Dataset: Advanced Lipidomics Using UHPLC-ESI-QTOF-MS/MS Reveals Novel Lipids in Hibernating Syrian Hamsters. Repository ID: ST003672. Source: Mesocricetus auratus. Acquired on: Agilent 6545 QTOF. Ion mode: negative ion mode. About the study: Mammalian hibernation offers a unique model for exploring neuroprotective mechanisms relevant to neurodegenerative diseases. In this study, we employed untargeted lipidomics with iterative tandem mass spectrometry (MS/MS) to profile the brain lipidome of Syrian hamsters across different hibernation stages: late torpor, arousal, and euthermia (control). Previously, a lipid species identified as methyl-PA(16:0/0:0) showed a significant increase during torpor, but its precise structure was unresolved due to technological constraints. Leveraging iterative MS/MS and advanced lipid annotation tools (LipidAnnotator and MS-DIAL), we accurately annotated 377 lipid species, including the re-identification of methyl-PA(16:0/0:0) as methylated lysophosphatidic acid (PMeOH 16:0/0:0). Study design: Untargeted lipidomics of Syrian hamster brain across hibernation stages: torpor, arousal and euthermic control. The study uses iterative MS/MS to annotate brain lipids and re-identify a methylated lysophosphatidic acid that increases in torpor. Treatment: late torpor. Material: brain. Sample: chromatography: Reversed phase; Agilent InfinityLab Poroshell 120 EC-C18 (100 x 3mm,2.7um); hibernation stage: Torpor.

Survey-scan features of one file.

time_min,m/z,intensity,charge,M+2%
17.74,858.948,8.0e2,-,-
17.74,820.908,6.9e2,-,-
17.74,748.966,6.8e2,-,-
17.74,566.998,6.5e2,-,-
17.75,306.025,1.6e3,-,-
17.75,482.297,8.5e2,-,-
17.75,198.974,6.9e2,-,-
17.75,718.984,6.7e2,-,-
17.78,442.036,6.8e2,-,-
17.81,663.002,7.5e2,-,-
17.81,364.976,6.9e2,-,-
17.81,382.376,6.9e2,-,-
17.82,813.007,1.6e3,-,-
17.82,307.996,6.7e2,-,-
17.83,353.202,1.0e3,-,-
17.83,397.225,8.5e2,-,-
17.84,101.001,1.3e3,-,-
17.84,595.023,7.7e2,-,-
17.85,734.961,8.3e2,-,-
17.85,694.963,7.1e2,-,-
17.86,255.196,7.7e2,-,-
17.88,225.993,6.7e2,-,-
17.89,482.320,7.8e2,-,-
17.90,430.016,9.4e2,-,-
17.90,327.184,8.4e2,-,-
17.90,746.975,7.7e2,-,-
17.90,801.004,7.6e2,-,-
17.91,186.112,8.4e2,-,-
17.93,786.990,7.6e2,-,-
17.94,843.973,6.8e2,-,-
17.95,265.007,2.3e3,-,-
17.95,856.973,1.8e3,-,-
17.95,938.989,1.3e3,-,-
17.95,895.009,1.3e3,-,-
17.95,567.004,9.0e2,-,-
17.95,1062.973,6.7e2,-,-
17.95,1186.969,6.7e2,-,-
17.95,341.108,6.7e2,-,-
17.96,924.979,3.2e3,1,-
17.96,814.988,2.0e3,-,-
